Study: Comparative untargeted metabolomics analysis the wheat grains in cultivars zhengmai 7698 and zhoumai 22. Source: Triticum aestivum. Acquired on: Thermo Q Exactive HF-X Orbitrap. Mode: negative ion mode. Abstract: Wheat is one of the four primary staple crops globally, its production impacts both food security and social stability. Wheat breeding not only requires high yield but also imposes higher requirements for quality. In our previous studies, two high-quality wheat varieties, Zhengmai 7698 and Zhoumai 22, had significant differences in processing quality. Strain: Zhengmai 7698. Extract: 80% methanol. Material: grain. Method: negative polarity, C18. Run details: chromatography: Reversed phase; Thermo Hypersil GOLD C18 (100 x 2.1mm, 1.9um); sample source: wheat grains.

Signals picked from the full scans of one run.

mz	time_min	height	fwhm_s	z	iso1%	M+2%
213.1130	5.57	1.8e6	15	-	-	-
206.0820	5.57	1.7e6	8	-	-	-
313.0315	5.57	1.6e6	31	-	-	-
559.2035	5.57	1.6e6	4	-	-	-
280.0827	5.57	1.3e6	3	-	-	-
387.2028	5.57	1.3e6	9	-	-	-
317.0669	5.57	1.2e6	4	-	-	-
357.0984	5.58	6.6e6	7	1	20	-
715.2255	5.58	4.9e6	5	1	31	-
255.1239	5.58	4.9e6	9	-	-	-
158.0815	5.58	3.8e6	6	-	-	-
423.1879	5.58	3.2e6	5	-	-	-
593.1520	5.58	2.3e6	4	-	-	-
378.1773	5.58	2.3e6	6	-	-	-
429.2135	5.58	2.2e6	11	-	-	-
447.1302	5.58	2.1e6	4	-	-	-
234.9834	5.58	2.0e6	8	-	-	-
491.1199	5.58	1.9e6	4	-	-	-
281.1008	5.58	1.8e6	8	-	-	-
149.0599	5.58	1.6e6	5	-	-	-
354.1017	5.58	1.4e6	4	-	-	-
173.0965	5.58	1.3e6	4	-	-	-
214.1082	5.58	1.2e6	8	-	-	-
311.0669	5.58	1.2e6	3	-	-	-
342.1059	5.58	1.1e6	4	-	-	-
165.0914	5.59	6.9e6	5	-	-	-
959.2841	5.59	6.5e6	6	1	48	24
385.0936	5.59	4.8e6	5	-	-	-
471.1847	5.59	3.5e6	5	-	-	-
529.2066	5.59	3.4e6	3	-	-	-
271.0208	5.59	3.1e6	34	-	-	-
389.0835	5.59	3.0e6	5	-	-	-
125.0597	5.59	2.2e6	5	-	-	-
251.0147	5.59	1.7e6	28	-	-	-
175.0757	5.59	1.7e6	4	-	-	-
981.2656	5.59	1.6e6	5	-	-	-
151.0757	5.59	1.6e6	5	-	-	-
771.2521	5.59	1.6e6	4	-	-	-
623.1623	5.59	1.5e6	4	-	-	-
1155.3948	5.59	1.3e6	4	-	-	-
159.0060	5.59	1.3e6	41	-	-	-
164.0835	5.59	1.2e6	3	-	-	-
457.0704	5.59	1.2e6	2	-	-	-
221.0236	5.59	1.1e6	14	-	-	-
417.1194	5.60	4.7e6	8	1	22	-
174.9977	5.60	3.8e6	17	-	-	-
195.0071	5.60	2.6e6	36	-	-	-
280.9526	5.60	2.2e6	4	-	-	-
181.0140	5.60	2.0e6	4	-	-	-
137.0010	5.60	1.7e6	27	-	-	-
207.0659	5.60	1.7e6	5	-	-	-
553.3239	5.61	7.2e6	7	1	32	-
469.1699	5.61	4.6e6	5	1	19	-
787.2835	5.61	3.6e6	5	1	49	-
405.2499	5.61	3.3e6	15	-	-	-
551.3082	5.61	3.3e6	26	-	-	-
403.1403	5.61	3.2e6	4	-	-	-
591.1726	5.61	2.4e6	5	1	36	-
685.2166	5.61	2.1e6	4	-	-	-
741.2411	5.61	2.0e6	6	-	-	-
335.1715	5.61	1.7e6	4	-	-	-
204.0663	5.61	1.7e6	4	-	-	-
657.2196	5.61	1.5e6	4	-	-	-
427.2468	5.61	1.4e6	4	-	-	-
269.1396	5.61	1.3e6	16	-	-	-
192.0661	5.61	1.3e6	2	-	-	-
627.2087	5.61	1.2e6	5	-	-	-
159.0655	5.62	5.7e6	4	-	-	-
283.1188	5.62	3.0e6	7	-	-	-
215.0922	5.62	2.5e6	6	-	-	-
329.1235	5.62	2.2e6	8	-	-	-
517.1389	5.62	1.8e6	5	-	-	-
383.1138	5.62	1.7e6	4	-	-	-
302.9853	5.62	1.7e6	4	-	-	-
1327.3926	5.62	1.5e6	5	1	71	-
392.1716	5.62	1.4e6	3	-	-	-
405.1383	5.62	1.3e6	4	-	-	-
199.0972	5.62	1.3e6	7	-	-	-
439.1830	5.62	1.2e6	3	-	-	-
273.1346	5.62	1.1e6	4	-	-	-
493.2293	5.62	1.1e6	9	-	-	-
162.9978	5.63	6.0e6	18	-	-	-
257.0047	5.63	5.1e6	49	-	-	-
175.0969	5.63	1.8e6	4	-	-	-
193.0867	5.63	1.7e6	3	-	-	-
179.0346	5.63	1.7e6	7	-	-	-
261.0380	5.63	1.1e6	3	-	-	-
441.1173	5.64	4.6e6	5	1	21	-
435.2604	5.64	4.4e6	10	1	24	-
255.0261	5.64	3.7e6	30	-	-	-
169.0073	5.64	3.2e6	23	-	-	-
549.2924	5.64	3.2e6	18	-	-	-
175.1122	5.64	2.3e6	5	-	-	-
597.1987	5.64	1.9e6	7	-	-	-
329.1397	5.64	1.8e6	4	-	-	-
153.0549	5.64	1.3e6	3	-	-	-
147.0443	5.65	5.8e6	4	-	-	-
467.1538	5.65	5.7e6	5	1	24	-
274.9953	5.65	5.1e6	55	-	-	-
188.9972	5.65	4.6e6	35	-	-	-
195.0633	5.65	4.5e6	4	-	-	-
236.9792	5.65	4.4e6	14	-	-	-
177.0551	5.65	3.9e6	4	-	-	-
371.1348	5.65	3.3e6	5	-	-	-
353.1032	5.65	2.6e6	4	-	-	-
421.1486	5.65	1.9e6	5	-	-	-
162.0315	5.65	1.6e6	4	-	-	-
317.1607	5.65	1.4e6	7	-	-	-
154.9917	5.66	6.2e6	31	-	-	-
152.9960	5.66	4.5e6	51	-	-	-
327.1241	5.66	4.3e6	5	-	-	-
132.9897	5.66	2.9e6	47	-	-	-
371.1139	5.66	2.8e6	7	-	-	-
311.1178	5.66	2.0e6	4	-	-	-
343.0824	5.66	1.9e6	6	-	-	-
319.1400	5.66	1.9e6	4	-	-	-
441.1768	5.66	1.8e6	5	-	-	-
157.0862	5.66	1.8e6	7	-	-	-
695.3508	5.66	1.5e6	12	-	-	-
271.0615	5.66	1.4e6	3	-	-	-
697.3662	5.66	1.3e6	13	-	-	-
439.1016	5.66	1.3e6	8	-	-	-
435.1877	5.66	1.3e6	4	-	-	-
485.1660	5.66	1.1e6	3	-	-	-
285.0365	5.66	1.0e6	12	-	-	-
405.1771	5.67	6.4e6	5	1	18	-
579.3395	5.67	3.6e6	8	1	25	-
403.2341	5.67	1.9e6	23	-	-	-
443.1149	5.67	1.8e6	4	-	-	-
246.9834	5.67	1.7e6	25	-	-	-
597.2405	5.67	1.5e6	2	-	-	-
547.2767	5.67	1.5e6	16	-	-	-
215.1286	5.67	1.4e6	17	-	-	-
251.0965	5.67	1.4e6	4	-	-	-
181.0864	5.67	1.4e6	7	-	-	-
155.0116	5.67	1.3e6	12	-	-	-
311.0930	5.67	1.2e6	5	-	-	-
259.1189	5.67	1.2e6	4	-	-	-
395.1742	5.67	1.1e6	3	-	-	-
225.0612	5.67	1.1e6	16	-	-	-
149.0011	5.67	1.1e6	19	-	-	-
375.1273	5.68	7.0e6	5	-	-	-
265.0719	5.68	4.8e6	5	-	-	-
199.0584	5.68	4.3e6	5	-	-	-
201.1128	5.68	3.6e6	10	-	-	-
165.0550	5.68	2.5e6	5	-	-	-
198.9820	5.68	2.4e6	51	-	-	-
427.1591	5.68	1.8e6	4	-	-	-
333.0596	5.68	1.7e6	4	-	-	-
160.0396	5.68	1.3e6	3	-	-	-
623.3293	5.68	1.2e6	6	-	-	-
217.1079	5.69	5.5e6	5	-	-	-
134.0364	5.69	3.1e6	12	-	-	-
495.2451	5.69	2.9e6	6	-	-	-
603.3009	5.69	2.8e6	8	-	-	-
175.0396	5.69	2.3e6	5	-	-	-
239.0900	5.69	2.1e6	4	-	-	-
287.0538	5.69	2.0e6	4	-	-	-
361.2237	5.69	1.8e6	10	-	-	-
355.0414	5.69	1.5e6	4	-	-	-
306.0769	5.69	1.5e6	6	-	-	-
583.3343	5.69	1.3e6	7	-	-	-
327.0880	5.69	1.2e6	6	-	-	-
595.1825	5.69	1.1e6	4	-	-	-
319.2128	5.69	1.0e6	6	-	-	-
137.0962	5.70	4.0e6	6	-	-	-
429.1768	5.70	2.7e6	5	-	-	-
273.0354	5.70	2.5e6	5	-	-	-
483.1451	5.70	1.6e6	4	-	-	-
641.2252	5.70	1.4e6	3	-	-	-
499.1829	5.70	1.1e6	2	-	-	-
457.2427	5.70	1.1e6	2	-	-	-
139.0755	5.71	6.3e6	4	-	-	-
144.0446	5.71	5.7e6	4	-	-	-
433.1331	5.71	2.9e6	5	-	-	-
121.0648	5.71	2.3e6	5	-	-	-
205.0287	5.71	1.4e6	29	-	-	-
251.0537	5.71	1.3e6	3	-	-	-
349.1508	5.71	1.3e6	4	-	-	-
178.0265	5.71	1.2e6	4	-	-	-
543.2087	5.71	1.1e6	2	-	-	-
135.0806	5.72	5.0e6	4	-	-	-
303.0271	5.72	2.6e6	33	-	-	-
475.2188	5.72	2.5e6	5	-	-	-
453.0805	5.72	1.8e6	4	-	-	-
299.1502	5.72	1.8e6	6	-	-	-
331.0791	5.72	1.3e6	3	-	-	-
451.1817	5.72	1.1e6	2	-	-	-
193.0867	5.73	4.2e6	4	-	-	-
226.0067	5.73	1.2e6	4	-	-	-
280.9527	5.73	1.2e6	2	-	-	-
207.0296	5.74	6.0e6	4	-	-	-
309.1323	5.74	4.7e6	5	-	-	-
301.0109	5.74	4.7e6	48	-	-	-
207.0047	5.74	3.3e6	21	-	-	-
241.1081	5.74	3.1e6	5	-	-	-
128.9956	5.74	2.7e6	54	-	-	-
415.1976	5.74	2.3e6	8	-	-	-
191.0347	5.74	1.6e6	3	-	-	-
261.0746	5.74	1.4e6	2	-	-	-
